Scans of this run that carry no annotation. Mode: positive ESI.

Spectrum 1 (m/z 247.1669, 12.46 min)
[124.086 100]
[247.168 65]
[125.089 11]
[189.140 11]
[190.986 11]
[80.939 10]
[90.976 10]
[206.138 9]
[139.990 9]
[178.975 9]
[236.904 9]
[241.876 8]
[162.037 5]

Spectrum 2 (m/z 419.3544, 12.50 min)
[419.354 100]
[153.055 79]
[154.058 6]

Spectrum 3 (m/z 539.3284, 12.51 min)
[539.329 100]
[497.278 64]
[537.342 39]
[499.275 36]
[537.532 32]
[282.279 31]
[498.291 25]
[264.274 23]
[239.060 18]
[537.419 18]
[536.405 17]
[253.142 15]
[534.895 15]
[176.070 14]
[270.267 14]
[286.247 14]
[500.285 14]
[536.450 13]
[536.503 12]
[162.082 12]
[441.228 12]
[108.087 12]

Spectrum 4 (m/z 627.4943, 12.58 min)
[627.500 100]
[280.228 39]
[625.550 32]
[625.400 24]
[625.470 24]
[609.478 19]
[252.239 18]
[610.492 14]
[624.476 13]
[294.244 13]
[399.287 13]
[163.072 13]
[223.210 12]
[624.558 12]
[219.209 10]
[396.297 10]
[625.348 10]
[522.449 9]
[316.256 9]
[273.228 9]
[445.114 9]
[244.115 8]

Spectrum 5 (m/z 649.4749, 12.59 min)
[649.479 100]
[646.510 27]
[646.536 24]
[647.522 13]
[647.441 11]
[646.417 8]
[562.450 5]
[101.074 4]
[645.522 4]
[645.560 4]
[195.037 3]
[334.214 3]
[404.314 3]
[347.249 3]
[530.076 3]
[266.269 3]
[564.462 3]
[365.157 3]
[473.282 3]
[603.580 3]
[633.209 3]
[323.256 3]

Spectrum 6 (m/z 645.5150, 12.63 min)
[645.519 100]
[643.501 18]
[337.235 9]
[642.461 8]
[643.573 6]
[627.500 5]
[376.232 4]
[551.361 4]
[562.447 4]
[564.508 3]
[464.741 3]
[576.510 3]
[421.270 3]
[642.519 3]
[311.038 3]
[363.259 3]
[423.345 3]
[164.011 2]
[186.104 2]
[445.126 2]
[362.296 2]
[629.332 2]

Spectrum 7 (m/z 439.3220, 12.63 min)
[439.316 100]
[173.025 26]
[433.259 10]
[174.028 6]
[369.911 6]
[244.173 5]
[437.296 5]
[372.996 5]
[176.041 5]
[377.280 5]
[191.035 5]
[324.793 5]
[346.784 5]
[354.737 4]
[216.193 4]
[313.280 4]
[342.281 4]
[381.121 4]
[191.178 4]
[307.252 4]
[334.168 4]
[121.098 4]

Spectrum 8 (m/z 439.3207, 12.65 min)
[439.319 100]
[173.021 52]
[223.053 14]
[144.080 10]
[154.122 10]
[174.030 10]
[376.922 10]
[86.106 9]
[240.098 9]
[358.818 9]
[431.804 9]
[355.157 9]
[134.995 8]
[85.027 8]
[232.195 8]
[307.702 8]
[409.702 8]
[338.150 8]
[267.297 7]
[356.998 7]
[226.949 7]
[431.291 7]

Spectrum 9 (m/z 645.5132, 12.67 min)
[645.512 100]
[643.492 27]
[643.566 24]
[642.453 7]
[642.494 6]
[627.492 5]
[115.968 4]
[387.242 4]
[421.256 4]
[642.532 3]
[107.083 3]
[563.467 3]
[283.117 3]
[367.278 3]
[345.252 3]
[579.329 3]
[591.488 3]
[184.073 3]
[609.546 3]
[624.442 3]
[632.566 3]
[156.093 3]

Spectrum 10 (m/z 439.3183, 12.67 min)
[439.315 100]
[173.021 91]
[437.202 20]
[319.193 16]
[232.875 10]
[333.157 10]
[83.082 10]
[436.234 9]
[262.882 9]
[125.000 9]
[160.122 9]
[176.069 9]
[267.281 9]
[339.185 9]
[421.356 9]
[437.343 8]
[222.236 8]
[328.089 8]
[139.075 7]
[157.017 7]
[381.380 7]
[172.971 7]

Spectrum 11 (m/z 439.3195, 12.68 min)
[173.020 100]
[439.321 100]
[175.021 16]
[436.807 13]
[216.073 11]
[308.783 11]
[437.370 11]
[111.073 10]
[387.755 10]
[412.225 9]
[310.200 8]
[81.066 8]
[161.057 8]
[297.257 8]
[436.381 8]
[278.010 8]
[295.107 8]
[418.189 8]
[421.339 8]
[398.350 7]
[334.178 7]
[419.908 6]

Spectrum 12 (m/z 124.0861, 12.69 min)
[124.086 100]
[83.058 2]
[117.962 2]
[116.971 1]
[107.057 1]
[115.964 1]

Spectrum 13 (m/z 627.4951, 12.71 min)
[625.485 100]
[627.496 90]
[294.242 32]
[624.516 22]
[625.891 22]
[625.401 22]
[371.095 20]
[624.402 18]
[85.068 17]
[607.475 17]
[211.212 17]
[299.065 16]
[609.483 15]
[228.820 15]
[625.345 15]
[176.913 14]
[190.898 14]
[362.212 14]
[521.210 14]
[543.514 13]
[152.057 13]
[223.078 12]

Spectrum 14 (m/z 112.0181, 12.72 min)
[97.009 100]
[88.003 81]
[109.019 67]
[98.004 48]
[110.016 38]
[89.000 31]
[106.013 29]
[100.010 27]
[83.996 17]
[110.112 17]
[102.956 14]
[107.012 12]
[108.014 12]
[112.016 12]
[79.994 10]
[100.858 5]

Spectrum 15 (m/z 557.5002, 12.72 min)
[557.502 100]
[554.421 6]
[555.530 4]
[554.513 4]
[519.495 3]
[555.273 3]
[431.369 3]
[333.029 3]
[537.518 3]
[544.381 3]
[496.150 2]
[554.883 2]
[555.347 2]
[235.103 2]
[265.109 2]
[282.281 2]
[344.316 2]
[346.759 2]
[296.115 2]
[342.780 2]
[102.125 2]
[488.781 2]

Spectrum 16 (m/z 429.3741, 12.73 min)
[429.368 100]
[165.093 29]
[177.089 21]
[190.100 10]
[109.103 9]
[427.299 9]
[179.107 8]
[120.097 8]
[205.122 8]
[418.772 7]
[175.089 7]
[173.110 6]
[187.111 6]
[233.155 6]
[383.410 6]
[208.149 6]
[427.349 6]
[163.081 5]
[398.800 5]
[111.116 5]
[426.775 5]
[427.169 5]

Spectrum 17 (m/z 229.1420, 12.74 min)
[229.140 100]
[90.975 22]
[163.961 16]
[186.983 14]
[184.896 11]
[148.955 10]
[182.896 10]
[171.069 9]
[80.948 9]
[122.908 8]
[187.983 5]

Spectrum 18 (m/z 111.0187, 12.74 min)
[97.009 100]
[88.002 47]
[106.016 28]
[89.000 24]
[98.005 23]
[109.017 23]
[93.000 15]
[100.000 15]

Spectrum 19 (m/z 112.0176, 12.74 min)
[100.012 100]
[109.017 55]
[106.014 52]
[88.004 46]
[98.006 41]
[89.002 25]
[110.022 12]
[79.000 12]
[83.053 12]
[91.008 10]
[79.994 10]
[89.045 9]
[97.011 9]
[101.008 8]

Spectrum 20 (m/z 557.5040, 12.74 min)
[557.498 100]
[554.421 6]
[554.518 6]
[249.847 4]
[555.467 4]
[536.501 3]
[175.035 3]
[296.138 3]
[518.486 3]
[342.745 3]
[136.116 3]
[281.249 3]
[324.167 3]
[223.067 3]
[274.185 3]
[429.339 3]
[538.465 3]
[278.285 3]
[554.299 3]
[224.108 2]
[515.192 2]
[130.168 2]

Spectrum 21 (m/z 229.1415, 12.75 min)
[229.142 100]
[145.956 13]
[119.971 12]
[163.971 11]
[181.974 8]
[118.966 7]
[128.959 7]
[183.974 7]
[148.084 6]
[157.975 5]
[211.132 5]
[149.067 5]
[142.988 4]

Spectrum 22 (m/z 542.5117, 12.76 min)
[542.516 100]
[524.510 49]
[270.284 45]
[506.492 29]
[522.483 16]
[254.245 14]
[540.504 14]
[525.501 14]
[499.276 12]
[539.459 12]
[254.222 11]
[253.275 10]
[539.516 10]
[252.277 10]
[216.140 10]
[266.282 10]
[526.514 10]
[538.437 10]
[188.099 9]
[471.383 9]
[168.081 8]
[284.288 8]

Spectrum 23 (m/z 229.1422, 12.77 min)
[229.142 100]
[184.901 13]
[163.965 9]
[189.112 8]
[124.910 7]
[181.986 7]
[206.985 6]
[176.104 6]
[185.894 5]
[186.980 5]
[195.055 5]
[146.071 4]
[213.062 4]
[187.056 4]
[162.037 4]

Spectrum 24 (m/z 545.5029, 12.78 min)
[545.502 100]
[542.513 50]
[524.502 14]
[543.514 14]
[525.508 10]
[270.279 6]
[252.261 5]
[506.490 4]
[543.464 4]
[522.491 4]
[543.398 4]
[85.065 3]
[508.530 3]
[254.245 3]
[347.301 3]
[526.521 3]
[507.512 3]
[215.063 3]
[149.125 2]
[95.083 2]
[353.060 2]
[254.283 2]

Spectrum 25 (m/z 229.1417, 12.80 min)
[229.142 100]
[186.990 11]
[184.891 9]
[145.958 8]
[188.123 8]
[181.983 7]
[119.975 6]
[142.985 6]
[163.963 6]
[155.972 5]
[118.968 5]
[128.963 5]
[150.069 4]
[165.165 4]

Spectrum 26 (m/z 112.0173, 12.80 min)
[106.014 100]
[88.003 74]
[97.009 51]
[89.000 45]
[98.007 43]
[109.019 35]
[99.006 22]
[100.010 17]
[110.012 16]
[107.012 13]
[93.998 11]
[83.994 7]
[97.135 7]

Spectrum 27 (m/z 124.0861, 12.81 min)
[124.086 100]
[83.059 2]
[115.961 2]
[122.082 1]
[116.969 1]
[82.062 1]
[105.099 1]

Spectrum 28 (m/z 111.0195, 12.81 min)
[88.002 100]
[97.008 100]
[109.019 51]
[106.014 47]
[100.013 44]
[78.997 19]
[98.008 17]
[101.002 17]
[92.977 14]
[111.019 11]

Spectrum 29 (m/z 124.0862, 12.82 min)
[124.086 100]
[118.961 1]
[115.964 1]
[116.974 1]

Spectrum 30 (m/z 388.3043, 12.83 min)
[106.064 100]
[388.301 14]
[290.156 10]
[386.296 8]
[128.986 8]
[223.938 8]
[167.983 8]
[330.709 7]
[386.078 7]
[123.117 6]
[358.724 6]
[168.075 6]
[161.025 5]
[220.153 5]
[174.987 4]
[364.246 4]
[230.876 4]
[227.074 4]

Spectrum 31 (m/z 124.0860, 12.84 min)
[124.086 100]
[115.963 1]
[84.871 1]
[84.044 1]

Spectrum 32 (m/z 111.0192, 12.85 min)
[97.010 100]
[98.007 74]
[106.013 73]
[88.004 60]
[88.999 35]
[109.016 35]
[89.972 26]
[107.013 22]
[100.985 21]
[100.015 21]
[78.981 19]
[100.998 15]

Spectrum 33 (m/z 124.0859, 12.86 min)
[124.086 100]
[83.058 2]
[106.064 1]
[102.955 1]

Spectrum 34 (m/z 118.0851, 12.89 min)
[118.085 100]
[98.960 5]
[115.960 5]

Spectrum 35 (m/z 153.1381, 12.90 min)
[153.140 100]
[109.080 5]

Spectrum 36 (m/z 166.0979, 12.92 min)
[166.099 100]
[120.082 54]
[124.088 22]
[126.083 15]
[150.067 13]
[122.070 6]

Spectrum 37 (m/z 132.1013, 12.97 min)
[132.101 100]
[86.095 58]
[121.964 13]
[97.017 6]
[118.961 5]
[121.022 4]
[100.012 4]
[118.024 3]

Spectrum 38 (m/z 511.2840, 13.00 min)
[142.937 100]
[511.282 30]
[160.950 13]
[508.477 11]
[264.265 8]
[209.077 6]
[309.169 6]
[410.402 6]
[115.968 6]
[173.017 6]
[297.111 6]
[249.026 5]
[371.790 5]
[468.931 5]
[142.022 5]
[171.023 4]
[409.375 4]
[472.408 4]
[508.342 4]
[125.096 4]
[350.144 4]
[159.112 4]

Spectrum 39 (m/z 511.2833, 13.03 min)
[142.939 100]
[511.291 18]
[264.272 18]
[492.479 13]
[509.448 5]
[210.096 5]
[237.249 5]
[326.297 5]
[508.393 5]
[431.345 4]
[265.283 4]
[509.296 4]
[508.508 4]
[311.010 4]
[83.059 3]

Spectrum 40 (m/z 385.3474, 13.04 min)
[385.349 100]
[383.334 33]
[383.277 24]
[109.064 17]
[97.063 11]
[150.941 10]
[139.118 9]
[367.339 9]
[125.020 8]
[354.875 7]
[383.171 7]
[121.066 7]
[125.132 7]
[177.164 7]
[184.887 6]
[225.164 6]
[262.268 6]
[299.292 6]
[171.111 6]
[191.141 5]
[201.123 5]
[333.123 5]

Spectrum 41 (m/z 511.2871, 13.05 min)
[142.938 100]
[264.267 37]
[511.282 29]
[492.476 26]
[493.485 11]
[282.284 9]
[265.272 7]
[509.390 5]
[160.947 5]
[228.229 4]
[373.220 4]
[476.996 4]
[143.931 4]
[497.135 4]
[226.021 4]
[252.270 4]
[509.205 4]
[177.169 3]
[374.941 3]
[121.104 3]
[371.181 3]

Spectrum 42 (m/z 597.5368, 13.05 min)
[597.536 100]
[142.940 10]
[595.372 10]
[512.286 9]
[472.960 4]
[594.482 3]
[164.921 3]
[115.112 3]
[595.516 3]
[438.292 3]
[479.948 3]
[593.419 3]
[162.050 3]
[227.920 3]
[260.952 3]
[340.356 3]
[368.261 3]
[385.354 3]
[553.314 3]
[595.461 3]
[283.259 2]
[202.891 2]

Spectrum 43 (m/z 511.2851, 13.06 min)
[142.939 100]
[264.270 47]
[492.476 34]
[511.282 18]
[493.484 15]
[252.271 11]
[282.280 10]
[143.944 8]
[160.950 6]
[236.245 6]
[509.266 5]
[265.273 4]
[283.278 4]
[144.941 4]
[494.476 4]
[248.176 4]
[429.295 4]
[404.036 3]
[407.155 3]

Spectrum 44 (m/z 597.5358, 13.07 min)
[597.535 100]
[142.938 10]
[595.393 6]
[512.287 4]
[594.559 4]
[356.289 3]
[273.173 3]
[513.286 3]
[595.596 3]
[157.101 3]
[164.925 3]
[532.475 3]
[327.089 3]
[80.051 2]
[144.936 2]
[578.523 2]
[189.001 2]
[594.496 2]
[153.020 2]
[184.170 2]
[291.149 2]
[595.546 2]

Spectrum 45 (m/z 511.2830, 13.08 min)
[142.938 100]
[264.269 44]
[492.475 31]
[511.279 12]
[493.481 8]
[252.265 8]
[282.275 8]
[108.066 5]
[265.273 5]
[452.386 5]
[453.291 5]
[339.299 5]
[253.276 4]
[236.238 4]
[220.061 3]
[382.329 3]
[463.259 3]

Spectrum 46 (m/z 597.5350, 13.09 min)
[597.533 100]
[142.938 22]
[595.517 8]
[595.377 8]
[175.148 6]
[513.287 6]
[594.491 6]
[532.469 5]
[321.174 5]
[512.284 5]
[297.235 5]
[340.296 5]
[423.349 4]
[595.595 4]
[180.896 4]
[354.160 4]
[376.749 4]
[198.988 4]
[410.789 4]
[580.454 4]
[164.920 4]
[202.125 4]

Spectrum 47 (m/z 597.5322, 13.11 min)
[597.535 100]
[142.937 11]
[512.306 8]
[507.993 5]
[537.463 5]
[234.153 5]
[533.466 4]
[278.257 4]
[595.381 4]
[532.463 4]
[595.479 4]
[288.132 4]
[339.300 4]
[81.065 4]
[390.353 3]
[299.136 3]
[513.305 3]
[545.652 3]
[512.247 3]
[130.063 3]
[527.264 3]
[164.922 3]

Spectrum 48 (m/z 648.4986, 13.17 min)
[648.498 100]
[630.488 58]
[349.169 39]
[631.491 39]
[615.468 37]
[404.224 17]
[350.173 15]
[364.190 15]
[202.121 11]
[336.163 10]
[352.188 10]
[337.164 9]
[351.185 9]
[616.470 7]
[632.485 7]
[362.177 7]
[376.190 6]
[645.509 6]
[578.519 6]
[321.139 5]
[586.432 5]
[365.192 4]

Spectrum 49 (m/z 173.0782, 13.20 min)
[173.080 100]
[130.027 7]
[130.058 3]

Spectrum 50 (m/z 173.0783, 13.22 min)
[173.080 100]
[130.063 18]
[146.060 7]
[169.955 4]

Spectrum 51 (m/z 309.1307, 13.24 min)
[253.031 100]
[247.244 79]
[244.928 73]
[307.256 73]
[253.140 70]
[243.840 58]
[166.171 51]
[262.895 48]
[171.094 45]

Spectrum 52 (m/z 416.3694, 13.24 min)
[416.365 100]
[191.105 37]
[151.075 20]
[80.945 17]
[231.069 12]
[152.083 12]
[414.164 11]
[138.058 11]
[238.192 10]
[163.075 9]
[375.729 9]
[150.070 8]
[330.268 8]
[414.316 8]
[101.068 8]
[181.973 8]
[190.886 8]
[196.972 7]
[177.051 7]
[396.362 5]

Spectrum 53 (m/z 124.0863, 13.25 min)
[124.086 100]
[124.038 12]
[123.092 11]
[123.963 4]
[124.015 1]

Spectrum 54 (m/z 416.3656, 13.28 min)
[416.371 100]
[151.075 64]
[150.065 19]
[221.073 14]
[285.172 11]
[413.292 10]
[205.122 10]
[401.346 9]
[401.858 8]
[190.123 8]
[162.066 8]
[414.283 7]
[123.076 7]

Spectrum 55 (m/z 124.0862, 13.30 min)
[124.086 100]
[124.038 15]
[123.093 13]
[123.959 2]
[124.017 2]
[123.051 1]

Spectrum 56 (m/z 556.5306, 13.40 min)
[556.535 100]
[264.270 62]
[536.505 50]
[282.281 30]
[538.518 24]
[537.504 18]
[252.273 15]
[506.500 13]
[518.492 13]
[539.528 11]
[265.269 11]
[300.289 10]
[266.257 8]
[76.038 7]
[239.239 7]
[257.264 7]
[554.510 6]
[520.500 5]
[397.916 4]
[554.378 4]
[550.209 4]
[512.158 4]

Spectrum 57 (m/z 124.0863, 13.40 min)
[124.087 100]
[90.094 1]
[116.970 1]

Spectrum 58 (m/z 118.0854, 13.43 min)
[118.085 100]
[114.958 9]

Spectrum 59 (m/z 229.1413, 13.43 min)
[229.143 100]
[145.954 36]
[147.091 15]
[149.070 12]
[188.913 12]
[148.088 11]
[123.113 10]
[181.980 8]
[187.097 8]
[129.973 7]
[186.981 7]
[190.868 6]
[211.102 5]

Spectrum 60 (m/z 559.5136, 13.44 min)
[559.514 100]
[556.530 63]
[557.534 42]
[264.270 17]
[282.281 16]
[544.513 10]
[202.123 6]
[335.334 6]
[300.294 6]
[537.444 6]
[298.283 6]
[265.276 5]
[519.489 5]
[216.920 5]
[325.323 5]
[246.128 4]
[252.271 4]
[464.481 4]
[503.502 4]
[218.924 4]
[255.265 4]
[538.525 4]

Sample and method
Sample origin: Mus musculus
MS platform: maXis
Strain: C57Bl/6
Treatment: normal chow diet
Antibiotics: none
Health: NASH, adenomas, no IgA
Method: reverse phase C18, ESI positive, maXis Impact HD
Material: feces
Genotype: Iga knockout
Extract: ethanol-water (9:1)
Time: 11 months
Title: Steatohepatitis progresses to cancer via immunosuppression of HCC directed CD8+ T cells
